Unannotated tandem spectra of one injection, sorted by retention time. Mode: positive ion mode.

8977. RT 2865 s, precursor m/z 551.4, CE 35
175.2=22%
185.1=21%
195.3=21%
209.3=19%
210.3=21%
223.3=19%
237.2=20%
275.3=22%
287.4=19%
305.1=24%
345.4=19%
357.3=21%
397.1=23%
411.4=22%
429.3=29%
467.4=26%
495.3=57%
533.5=100%

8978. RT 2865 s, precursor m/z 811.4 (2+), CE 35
666.1=24%
680.0=64%
680.9=13%
722.3=9%
723.0=12%
727.6=8%
736.6=100%
737.5=16%
788.1=15%
793.1=8%
794.0=5%
994.4=5%
1065.4=9%
1066.4=5%
1164.4=22%
1165.5=13%
1221.5=10%
1222.5=9%

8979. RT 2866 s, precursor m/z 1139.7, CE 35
1010.5=6%
1053.5=3%
1081.5=100%
1082.6=9%
1111.5=3%
1121.5=38%
1122.5=4%

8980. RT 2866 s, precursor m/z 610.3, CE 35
174.1=3%
195.1=18%
224.2=3%
236.2=9%
336.1=3%
365.2=14%
366.2=5%
368.1=12%
369.2=3%
397.2=100%
398.2=25%
436.0=13%
437.2=3%
448.2=99%
449.2=23%
577.2=21%
578.2=8%
592.2=4%

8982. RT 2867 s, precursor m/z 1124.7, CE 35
863.4=2%
864.4=4%
994.5=3%
995.5=8%
1037.5=3%
1038.6=6%
1062.6=2%
1065.6=36%
1066.5=100%
1067.6=8%
1096.6=3%
1105.6=7%
1106.6=26%
1107.6=2%

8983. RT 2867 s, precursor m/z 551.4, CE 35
171.2=23%
185.2=20%
187.3=29%
195.2=27%
209.3=21%
210.2=20%
289.3=21%
319.2=21%
333.3=24%
345.3=25%
357.3=23%
372.4=28%
397.4=25%
399.2=23%
411.1=34%
429.5=29%
495.3=47%
533.6=100%

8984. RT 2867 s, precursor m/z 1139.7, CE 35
879.4=2%
1010.5=5%
1053.5=5%
1081.5=100%
1082.5=9%
1111.5=4%
1121.5=40%
1122.5=4%

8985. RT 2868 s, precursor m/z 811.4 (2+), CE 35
665.8=13%
666.4=11%
680.1=73%
681.0=10%
722.3=9%
723.0=14%
727.6=5%
736.6=100%
737.5=17%
788.1=16%
793.2=9%
994.4=5%
1065.5=9%
1066.4=6%
1164.4=16%
1165.5=15%
1221.5=9%
1222.5=10%

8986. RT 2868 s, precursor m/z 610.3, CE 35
174.2=3%
195.2=17%
224.1=3%
236.2=9%
348.2=3%
365.2=13%
366.2=5%
368.1=11%
397.2=100%
398.3=25%
434.1=3%
436.2=12%
437.2=2%
448.2=98%
449.2=23%
577.2=27%
578.3=9%
592.3=4%

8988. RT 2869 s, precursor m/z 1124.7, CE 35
863.5=2%
864.4=3%
949.5=2%
994.5=4%
995.6=8%
1037.7=2%
1038.5=6%
1065.6=34%
1066.6=100%
1067.6=6%
1096.6=5%
1105.7=9%
1106.6=26%
1107.5=2%

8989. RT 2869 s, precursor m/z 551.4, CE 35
175.2=17%
207.2=11%
210.1=19%
211.2=13%
235.2=17%
265.3=12%
279.4=17%
305.4=18%
361.3=12%
381.1=16%
383.4=15%
398.0=17%
429.2=21%
477.5=24%
491.3=15%
494.8=13%
495.5=15%
533.4=100%

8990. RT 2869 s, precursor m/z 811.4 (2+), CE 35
666.1=29%
680.1=85%
680.8=21%
722.3=6%
723.1=15%
727.6=8%
728.5=6%
736.3=42%
736.9=100%
788.2=14%
789.1=8%
793.6=8%
1065.4=8%
1066.4=7%
1164.4=20%
1165.5=19%
1221.5=7%
1222.5=12%

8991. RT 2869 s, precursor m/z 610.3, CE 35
174.2=3%
192.1=3%
195.2=16%
236.2=8%
336.2=2%
365.2=12%
366.1=4%
368.1=10%
369.3=3%
397.2=95%
398.2=24%
434.2=3%
436.2=11%
448.2=100%
449.2=21%
577.2=20%
578.3=8%
592.2=3%

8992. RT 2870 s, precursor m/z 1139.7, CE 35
879.4=2%
914.5=2%
1010.6=3%
1053.5=5%
1081.5=100%
1082.6=11%
1111.6=4%
1121.5=37%
1122.5=3%

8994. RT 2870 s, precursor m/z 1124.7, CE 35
949.5=3%
994.5=2%
995.5=10%
1038.6=6%
1065.7=31%
1066.6=100%
1067.6=8%
1096.6=3%
1105.8=6%
1106.7=26%
1107.7=3%

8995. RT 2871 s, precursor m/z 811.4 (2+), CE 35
666.1=28%
680.1=66%
681.0=12%
722.4=10%
723.1=11%
727.6=5%
736.6=100%
737.4=18%
788.1=14%
793.2=8%
794.0=5%
994.4=5%
1065.3=7%
1066.5=9%
1164.5=19%
1165.5=15%
1221.5=11%
1222.5=9%

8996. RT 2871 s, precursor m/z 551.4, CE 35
175.1=42%
197.0=24%
211.1=25%
237.2=33%
259.3=28%
267.5=27%
275.2=38%
389.9=31%
398.4=25%
411.2=23%
429.3=22%
438.3=33%
453.3=25%
459.5=25%
467.3=33%
469.2=27%
495.0=32%
533.5=100%

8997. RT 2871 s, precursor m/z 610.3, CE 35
174.2=3%
195.1=17%
224.2=3%
236.2=10%
336.2=2%
365.2=13%
366.3=4%
368.2=11%
397.2=93%
398.2=22%
434.3=3%
436.2=12%
437.1=2%
448.2=100%
449.2=21%
577.3=21%
578.3=8%
592.2=3%

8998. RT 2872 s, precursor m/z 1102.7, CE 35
339.3=11%
391.4=7%
485.3=19%
486.2=26%
487.1=6%
607.2=10%
608.3=15%
647.4=28%
648.3=28%
665.2=100%
666.2=92%
891.3=8%
892.4=9%
893.2=7%
971.4=6%
989.3=6%
1044.4=19%
1084.6=40%

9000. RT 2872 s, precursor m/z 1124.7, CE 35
864.4=4%
949.6=3%
994.5=2%
995.5=9%
1038.6=6%
1062.6=2%
1065.7=31%
1066.5=100%
1067.5=9%
1096.6=4%
1105.8=5%
1106.6=28%
1107.6=2%

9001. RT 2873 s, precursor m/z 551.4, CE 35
187.2=24%
209.2=20%
210.2=33%
211.3=22%
225.1=20%
281.2=24%
289.1=23%
305.2=24%
345.0=33%
357.4=28%
389.6=31%
390.3=20%
397.4=20%
411.3=31%
429.3=39%
495.5=37%
533.3=100%
536.5=32%

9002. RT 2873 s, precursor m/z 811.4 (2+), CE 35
666.0=21%
666.9=5%
679.7=35%
680.5=46%
722.6=18%
723.5=5%
727.6=5%
736.5=100%
737.5=16%
788.1=14%
793.2=8%
794.0=5%
1065.4=9%
1066.4=6%
1164.5=18%
1165.5=14%
1221.5=11%
1222.5=7%

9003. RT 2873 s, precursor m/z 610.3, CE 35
174.2=4%
195.1=18%
224.2=3%
236.2=9%
365.2=13%
366.2=5%
368.2=11%
397.2=92%
398.2=25%
434.3=3%
436.2=12%
437.2=3%
448.2=100%
449.1=25%
577.2=22%
578.3=9%
591.2=3%
592.2=3%

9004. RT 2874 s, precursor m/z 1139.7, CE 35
1010.4=5%
1053.5=5%
1081.5=100%
1082.5=10%
1111.5=4%
1121.5=36%
1122.5=4%

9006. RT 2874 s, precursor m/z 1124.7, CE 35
864.5=3%
949.7=2%
994.5=4%
995.5=9%
1038.6=6%
1062.6=2%
1065.8=45%
1066.6=100%
1067.7=7%
1096.6=3%
1105.7=8%
1106.6=27%

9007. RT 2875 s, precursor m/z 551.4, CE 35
173.3=20%
237.2=17%
261.3=26%
293.6=16%
295.3=24%
323.4=17%
359.3=27%
363.2=21%
397.2=20%
398.3=21%
405.5=16%
411.4=25%
423.3=19%
429.4=24%
477.2=17%
493.1=18%
495.3=23%
533.2=100%

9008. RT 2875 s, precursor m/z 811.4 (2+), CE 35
666.1=23%
666.9=6%
680.0=65%
681.0=20%
722.6=21%
727.6=6%
736.6=100%
737.5=16%
788.1=15%
793.0=7%
793.9=5%
1065.3=8%
1066.4=4%
1164.4=20%
1165.4=17%
1166.5=6%
1221.5=10%
1222.5=8%

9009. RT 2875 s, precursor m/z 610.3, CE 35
174.2=3%
195.1=16%
224.2=2%
236.2=10%
365.2=12%
366.3=6%
368.2=10%
369.2=3%
397.2=99%
398.3=23%
434.2=4%
436.1=14%
448.2=100%
449.2=24%
577.2=24%
578.2=6%
591.2=3%
592.3=4%

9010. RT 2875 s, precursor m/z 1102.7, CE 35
339.2=6%
485.2=25%
486.2=17%
504.2=9%
607.3=13%
608.2=10%
632.3=5%
647.3=23%
648.3=23%
665.2=76%
666.2=100%
892.3=11%
893.2=6%
971.4=6%
989.3=5%
1044.3=27%
1083.4=8%
1084.5=47%

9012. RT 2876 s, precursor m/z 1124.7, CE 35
863.3=2%
864.4=4%
949.6=2%
994.5=5%
995.5=8%
1037.5=3%
1038.5=7%
1065.6=46%
1066.6=100%
1067.6=6%
1096.6=4%
1105.5=10%
1106.5=25%

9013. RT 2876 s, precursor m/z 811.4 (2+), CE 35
666.0=32%
680.0=100%
680.9=15%
722.3=11%
723.0=17%
727.7=10%
736.3=73%
737.0=90%
788.1=19%
793.6=10%
994.3=6%
1065.4=13%
1066.5=8%
1164.4=26%
1165.4=19%
1166.5=7%
1221.5=14%
1222.5=11%

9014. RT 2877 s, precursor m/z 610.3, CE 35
174.1=3%
195.1=18%
224.2=3%
236.2=7%
365.2=13%
366.3=5%
368.1=11%
369.2=2%
380.2=2%
397.2=92%
398.2=23%
434.2=3%
436.1=11%
448.2=100%
449.2=21%
577.2=23%
578.4=9%
592.2=3%

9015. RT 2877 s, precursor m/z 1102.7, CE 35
339.2=10%
485.3=15%
486.3=26%
487.2=9%
607.2=15%
608.3=11%
647.2=25%
648.2=29%
665.2=89%
666.3=100%
746.2=5%
892.4=11%
893.5=6%
989.4=5%
1043.7=6%
1044.4=25%
1083.8=9%
1084.6=34%

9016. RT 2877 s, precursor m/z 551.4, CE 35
175.1=16%
185.2=35%
210.9=56%
222.5=18%
255.2=20%
263.1=18%
333.3=16%
345.3=61%
389.9=60%
397.3=21%
429.3=23%
438.1=41%
453.5=24%
469.2=20%
494.9=73%
495.6=52%
499.7=20%
533.2=100%

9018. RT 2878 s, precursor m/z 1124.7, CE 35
863.5=3%
864.6=3%
949.6=2%
994.7=6%
995.6=7%
1037.7=4%
1038.6=7%
1065.5=59%
1066.5=100%
1067.6=6%
1096.6=4%
1105.5=12%
1106.5=25%

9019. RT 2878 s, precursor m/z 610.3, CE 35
174.2=5%
192.1=2%
195.1=19%
224.2=3%
236.2=10%
348.3=3%
365.2=14%
366.3=5%
368.2=10%
369.3=3%
397.2=96%
398.2=28%
436.2=13%
448.2=100%
449.2=25%
577.3=24%
578.3=8%
592.2=3%

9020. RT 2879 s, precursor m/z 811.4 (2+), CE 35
665.8=15%
666.5=16%
679.7=24%
680.5=55%
722.6=15%
736.5=100%
737.4=27%
788.1=15%
788.9=5%
793.1=6%
793.9=7%
1065.4=7%
1066.4=6%
1164.5=17%
1165.4=17%
1166.5=6%
1221.5=9%
1222.5=7%

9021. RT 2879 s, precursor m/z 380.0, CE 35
310.1=12%
311.1=39%
311.9=100%

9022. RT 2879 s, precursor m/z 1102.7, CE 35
391.2=6%
485.3=26%
486.1=28%
487.1=8%
607.3=12%
608.4=9%
647.3=28%
648.3=29%
665.3=90%
666.2=100%
892.3=10%
893.3=8%
971.4=9%
989.2=7%
1043.4=9%
1044.3=20%
1083.5=11%
1084.5=33%

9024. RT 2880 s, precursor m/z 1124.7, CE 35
864.5=4%
899.6=2%
994.6=3%
995.5=9%
1037.8=2%
1038.6=5%
1065.6=30%
1066.6=100%
1067.7=8%
1096.6=3%
1105.7=8%
1106.6=28%
1107.7=2%

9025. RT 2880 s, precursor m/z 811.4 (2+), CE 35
666.0=26%
666.8=5%
680.0=69%
681.0=11%
722.5=16%
723.3=7%
727.6=6%
736.6=100%
737.4=14%
788.0=12%
793.1=6%
1065.4=10%
1066.4=7%
1164.4=20%
1165.4=15%
1166.4=5%
1221.5=9%
1222.5=9%

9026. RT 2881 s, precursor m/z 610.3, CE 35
174.1=3%
195.2=17%
236.1=9%
336.3=3%
365.2=15%
366.2=6%
368.2=11%
369.3=3%
397.2=94%
398.2=26%
434.2=3%
436.1=12%
448.2=100%
449.3=26%
577.2=26%
578.2=9%
591.3=2%
592.3=3%

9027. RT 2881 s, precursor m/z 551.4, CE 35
183.2=19%
210.2=19%
211.2=19%
239.2=18%
249.4=17%
309.5=18%
324.2=18%
345.2=20%
349.3=16%
387.4=17%
397.4=21%
398.5=19%
411.4=23%
425.2=19%
429.3=16%
438.3=46%
471.5=18%
533.3=100%

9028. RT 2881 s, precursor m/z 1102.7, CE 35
339.3=6%
372.3=6%
485.3=19%
486.3=20%
487.2=7%
607.2=7%
608.2=9%
647.2=24%
648.3=26%
665.2=85%
666.2=100%
892.4=9%
893.4=9%
971.4=7%
989.5=6%
1044.3=23%
1083.9=18%
1084.6=35%

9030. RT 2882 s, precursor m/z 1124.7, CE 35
863.4=4%
864.4=4%
898.5=2%
948.5=2%
949.4=2%
994.6=7%
995.6=7%
1037.6=5%
1038.6=7%
1065.5=97%
1066.5=100%
1067.6=5%
1095.6=3%
1096.5=4%
1105.6=23%
1106.6=27%

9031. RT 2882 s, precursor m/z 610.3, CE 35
174.1=3%
195.1=19%
224.2=3%
236.2=10%
336.2=2%
365.2=15%
366.2=5%
368.3=10%
397.2=94%
398.2=24%
434.3=2%
436.2=11%
437.2=3%
448.2=100%
449.2=24%
577.2=22%
578.3=8%
592.2=3%

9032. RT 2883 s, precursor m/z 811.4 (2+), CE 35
666.1=23%
680.1=72%
681.0=13%
722.6=19%
727.7=7%
736.6=100%
737.4=16%
787.7=9%
788.4=13%
793.1=7%
793.9=5%
1065.4=10%
1066.5=7%
1164.5=20%
1165.5=15%
1166.5=6%
1221.5=10%
1222.5=8%

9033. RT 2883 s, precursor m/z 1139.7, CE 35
1010.5=5%
1053.6=5%
1081.5=100%
1082.6=12%
1111.6=3%
1121.5=37%
1122.6=5%

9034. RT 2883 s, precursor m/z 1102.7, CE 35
485.3=26%
486.1=25%
504.2=6%
514.3=5%
598.3=7%
607.1=10%
608.3=11%
647.3=33%
648.4=34%
665.2=93%
666.3=100%
892.2=13%
893.3=8%
989.5=6%
1043.2=7%
1044.3=29%
1083.7=19%
1084.5=45%

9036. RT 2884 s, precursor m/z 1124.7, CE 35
864.4=4%
899.5=2%
949.6=2%
994.7=5%
995.6=8%
1037.6=2%
1038.6=6%
1062.7=2%
1065.5=45%
1066.5=100%
1067.6=7%
1096.5=3%
1105.5=9%
1106.5=28%
1107.6=2%

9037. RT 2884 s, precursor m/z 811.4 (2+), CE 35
666.1=22%
679.7=30%
680.5=53%
723.0=15%
727.7=8%
736.6=100%
737.4=20%
788.1=16%
788.9=6%
793.5=8%
994.3=5%
1065.4=9%
1066.5=6%
1164.5=19%
1165.5=17%
1166.4=6%
1221.4=11%
1222.4=9%

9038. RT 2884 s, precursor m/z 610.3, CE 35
174.2=3%
195.1=19%
224.1=4%
236.1=9%
365.2=13%
366.2=5%
368.1=12%
369.2=3%
397.2=97%
398.2=24%
434.2=3%
436.1=14%
437.2=3%
448.2=100%
449.2=24%
577.2=23%
578.2=8%
591.3=2%

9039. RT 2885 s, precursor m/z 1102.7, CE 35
339.2=9%
485.3=23%
486.2=19%
487.2=9%
504.1=6%
505.3=5%
607.2=12%
608.3=10%
633.2=6%
647.2=23%
648.2=25%
665.2=82%
666.3=100%
892.4=11%
893.2=6%
1044.3=33%
1083.7=15%
1084.6=34%

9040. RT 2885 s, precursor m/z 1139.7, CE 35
1010.4=5%
1053.5=4%
1081.5=100%
1082.5=8%
1111.5=3%
1121.5=37%
1122.6=4%

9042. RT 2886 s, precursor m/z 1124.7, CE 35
864.4=4%
949.6=2%
994.5=4%
995.6=9%
1038.6=7%
1065.6=31%
1066.5=100%
1067.6=7%
1096.6=4%
1105.7=5%
1106.6=26%

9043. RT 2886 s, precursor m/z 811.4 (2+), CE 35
665.8=12%
666.5=17%
679.7=35%
680.5=46%
722.6=20%
727.7=7%
736.6=100%
737.4=21%
788.1=12%
793.2=6%
793.9=4%
994.4=5%
1065.4=9%
1066.4=7%
1164.5=18%
1165.5=17%
1221.5=8%
1222.5=9%

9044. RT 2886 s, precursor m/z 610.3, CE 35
174.1=4%
195.1=16%
224.2=4%
236.2=9%
365.2=17%
366.3=6%
368.2=12%
369.2=3%
397.2=97%
398.2=29%
436.0=12%
437.2=3%
448.1=100%
449.2=24%
577.2=20%
578.3=11%
591.2=3%
592.3=4%

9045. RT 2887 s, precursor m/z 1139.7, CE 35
1010.4=5%
1053.6=5%
1081.5=100%
1082.6=7%
1111.6=2%
1121.5=35%
1122.7=4%

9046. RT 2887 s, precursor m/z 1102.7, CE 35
339.1=8%
485.4=18%
486.2=17%
504.2=6%
505.2=5%
607.2=12%
608.3=8%
647.4=18%
648.4=27%
665.2=67%
666.2=100%
892.4=7%
893.2=8%
971.5=5%
989.5=6%
1044.4=23%
1074.5=5%
1084.5=41%

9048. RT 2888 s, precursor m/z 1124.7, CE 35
864.4=4%
949.6=3%
994.5=3%
995.5=9%
1038.5=6%
1065.7=29%
1066.5=100%
1067.5=7%
1096.6=3%
1105.6=5%
1106.6=28%
1107.7=2%

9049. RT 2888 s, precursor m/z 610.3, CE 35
174.2=3%
192.1=3%
195.1=17%
224.2=3%
236.2=9%
365.2=14%
366.2=4%
368.1=11%
397.2=93%
398.3=24%
434.2=3%
436.2=13%
437.2=3%
448.2=100%
449.2=20%
577.3=23%
578.3=7%
592.2=3%

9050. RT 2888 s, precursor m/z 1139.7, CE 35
1010.4=5%
1053.5=5%
1081.5=100%
1082.5=9%
1111.5=3%
1121.5=36%
1122.5=4%

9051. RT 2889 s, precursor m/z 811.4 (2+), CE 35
666.0=23%
666.8=6%
679.7=35%
680.4=47%
722.6=17%
736.6=100%
737.4=18%
787.9=9%
788.6=12%
793.0=6%
793.7=4%
994.4=5%
1065.4=10%
1066.4=6%
1164.5=21%
1165.5=17%
1221.5=9%
1222.4=8%

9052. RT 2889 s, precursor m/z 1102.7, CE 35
339.2=12%
485.3=26%
486.2=23%
487.2=6%
504.2=9%
607.2=11%
608.3=13%
647.2=22%
648.3=24%
665.2=98%
666.2=100%
891.3=6%
892.3=13%
893.3=7%
1043.6=7%
1044.4=19%
1083.6=16%
1084.5=35%

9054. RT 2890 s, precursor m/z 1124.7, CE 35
863.5=2%
864.4=2%
949.6=2%
994.5=4%
995.5=7%
1037.5=3%
1038.6=6%
1065.6=43%
1066.6=100%
1067.6=5%
1096.6=3%
1105.6=9%
1106.6=23%

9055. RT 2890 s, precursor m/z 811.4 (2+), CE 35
665.7=16%
666.6=20%
680.0=83%
680.9=19%
722.4=15%
723.1=12%
736.2=59%
737.1=100%
788.1=21%
789.1=6%
793.4=10%
1065.4=11%
1066.3=9%
1164.4=22%
1165.4=22%
1166.5=7%
1221.5=11%
1222.5=11%

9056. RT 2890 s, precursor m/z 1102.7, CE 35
339.2=9%
485.3=17%
486.3=24%
487.2=7%
607.2=8%
608.3=9%
647.2=22%
648.2=26%
665.2=80%
666.3=100%
891.6=6%
892.4=10%
893.3=5%
971.5=5%
989.4=5%
1043.4=5%
1044.4=26%
1084.5=34%

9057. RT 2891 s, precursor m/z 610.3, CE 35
174.2=3%
192.1=3%
195.1=17%
224.2=3%
236.2=8%
336.2=3%
365.2=13%
366.2=5%
368.2=10%
397.2=97%
398.2=22%
436.2=12%
437.1=3%
448.2=100%
449.3=22%
577.2=22%
578.2=9%
592.2=3%

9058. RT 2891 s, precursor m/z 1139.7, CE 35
1010.5=5%
1053.5=5%
1081.5=100%
1082.5=11%
1111.5=2%
1121.5=36%
1122.5=4%

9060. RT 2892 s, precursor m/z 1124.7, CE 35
863.5=3%
864.6=4%
949.6=2%
994.6=5%
995.6=8%
1037.6=3%
1038.6=7%
1062.7=2%
1065.5=68%
1066.6=100%
1067.6=6%
1095.5=2%
1096.6=4%
1105.6=16%
1106.6=25%

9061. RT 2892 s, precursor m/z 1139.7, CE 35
1010.4=5%
1053.5=4%
1081.5=100%
1082.5=9%
1111.4=2%
1121.5=41%
1122.5=4%

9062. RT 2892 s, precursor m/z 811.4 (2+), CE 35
666.0=21%
666.9=5%
680.1=75%
681.0=14%
722.6=19%
727.7=7%
736.6=100%
737.4=22%
788.1=18%
793.5=9%
994.4=4%
1065.4=9%
1066.4=7%
1164.5=23%
1165.5=16%
1166.5=5%
1221.4=10%
1222.5=10%

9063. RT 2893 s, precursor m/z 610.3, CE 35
174.2=3%
195.2=16%
196.2=3%
224.1=4%
236.2=9%
365.3=13%
366.2=6%
368.1=11%
369.1=3%
397.2=98%
398.2=25%
436.1=16%
448.1=100%
449.2=29%
577.3=20%
578.3=9%
591.2=4%
592.3=3%

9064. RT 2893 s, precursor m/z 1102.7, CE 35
339.2=8%
485.3=20%
486.3=17%
487.2=6%
504.2=6%
607.3=13%
608.4=7%
647.3=24%
648.3=24%
665.2=85%
666.2=100%
892.4=9%
893.3=9%
971.5=5%
1043.4=7%
1044.4=21%
1083.5=5%
1084.6=38%

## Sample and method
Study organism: Spinacia oleracea
Mass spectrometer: LTQ-FT (Thermo Fisher Scientific)
Run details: tissue: leaf; organism: Spinacia oleracea; cultivar: Kurohaminstarland
Repository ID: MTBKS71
